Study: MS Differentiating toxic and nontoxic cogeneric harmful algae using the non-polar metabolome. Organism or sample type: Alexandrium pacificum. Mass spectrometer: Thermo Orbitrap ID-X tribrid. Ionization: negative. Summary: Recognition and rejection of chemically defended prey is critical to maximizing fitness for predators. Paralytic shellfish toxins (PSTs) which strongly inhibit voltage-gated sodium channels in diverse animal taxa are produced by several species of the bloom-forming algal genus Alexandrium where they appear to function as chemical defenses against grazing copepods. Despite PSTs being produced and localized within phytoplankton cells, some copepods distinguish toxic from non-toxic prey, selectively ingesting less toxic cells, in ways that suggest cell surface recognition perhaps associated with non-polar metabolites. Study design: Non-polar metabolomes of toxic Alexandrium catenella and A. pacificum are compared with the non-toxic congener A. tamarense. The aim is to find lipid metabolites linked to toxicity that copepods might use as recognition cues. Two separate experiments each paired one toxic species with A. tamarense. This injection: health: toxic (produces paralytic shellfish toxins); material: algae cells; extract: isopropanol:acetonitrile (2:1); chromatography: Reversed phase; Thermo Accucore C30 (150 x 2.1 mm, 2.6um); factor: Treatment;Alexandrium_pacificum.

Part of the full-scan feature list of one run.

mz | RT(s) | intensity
513.381 | 158 | 1.8e5
555.462 | 158 | 1.8e5
787.479 | 158 | 1.8e5
709.562 | 158 | 1.8e5
667.515 | 158 | 1.7e5
563.468 | 158 | 1.7e5
384.161 | 158 | 1.7e5
649.505 | 158 | 1.6e5
635.525 | 158 | 1.6e5
641.381 | 158 | 1.6e5
761.488 | 158 | 1.5e5
808.522 | 158 | 1.5e5
737.557 | 158 | 1.5e5
653.536 | 158 | 1.4e5
470.394 | 158 | 1.4e5
693.531 | 158 | 1.4e5
621.510 | 158 | 1.4e5
828.548 | 158 | 1.3e5
655.396 | 158 | 1.2e5
653.381 | 158 | 1.2e5
739.419 | 158 | 1.2e5
483.370 | 158 | 1.1e5
783.483 | 158 | 1.1e5
795.508 | 158 | 1.1e5
725.558 | 158 | 1.1e5
741.435 | 158 | 1.0e5
855.559 | 158 | 9.7e4
711.448 | 158 | 6.0e5
729.178 | 158 | 5.6e5
437.364 | 158 | 5.6e5
658.472 | 158 | 4.8e5
356.158 | 158 | 4.7e5
712.451 | 158 | 4.6e5
772.477 | 158 | 4.5e5
425.400 | 158 | 4.0e5
231.932 | 158 | 3.9e5
698.521 | 158 | 3.7e5
509.386 | 158 | 3.5e5
707.420 | 158 | 3.5e5
173.435 | 158 | 3.5e5
581.478 | 158 | 3.5e5
723.484 | 158 | 3.0e5
717.435 | 158 | 2.9e5
651.520 | 158 | 2.9e5
680.474 | 158 | 2.8e5
667.479 | 158 | 2.8e5
653.500 | 158 | 2.7e5
469.390 | 158 | 2.6e5
679.515 | 158 | 2.6e5
933.547 | 158 | 2.5e5
655.425 | 158 | 2.3e5
499.322 | 158 | 2.2e5
524.441 | 158 | 2.1e5
665.536 | 158 | 2.1e5
381.337 | 158 | 2.0e5
339.209 | 158 | 1.9e5
723.423 | 158 | 1.8e5
715.419 | 158 | 1.8e5
787.423 | 158 | 1.6e5
623.525 | 158 | 1.6e5
583.494 | 158 | 1.6e5
653.463 | 158 | 1.6e5
637.447 | 158 | 1.6e5
663.520 | 158 | 1.4e5
627.401 | 158 | 1.4e5
739.480 | 158 | 1.4e5
713.402 | 158 | 1.4e5
566.487 | 158 | 1.4e5
709.489 | 158 | 1.3e5
707.547 | 158 | 1.3e5
707.407 | 158 | 1.2e5
745.446 | 158 | 1.2e5
721.563 | 158 | 1.1e5
755.474 | 159 | 6.6e5
761.467 | 159 | 6.1e5
688.483 | 159 | 3.7e5
883.590 | 159 | 3.5e5
609.510 | 159 | 3.4e5
797.444 | 159 | 2.9e5
738.516 | 159 | 2.6e5
654.496 | 159 | 2.3e5
684.506 | 159 | 1.9e5
677.440 | 159 | 1.7e5
863.528 | 159 | 1.4e5
969.506 | 159 | 1.2e5
927.634 | 159 | 5.3e5
929.511 | 159 | 3.6e5
697.385 | 159 | 1.5e5
743.451 | 159 | 1.2e5
698.485 | 160 | 6.4e5
913.601 | 160 | 5.9e5
902.549 | 160 | 4.7e5
1089.510 | 160 | 3.7e5
992.522 | 160 | 3.2e5
1185.768 | 160 | 2.4e5
869.452 | 160 | 1.6e5
966.917 | 160 | 1.1e5
1689.972 | 161 | 5.5e5
465.305 | 161 | 4.6e5
597.390 | 161 | 3.9e5
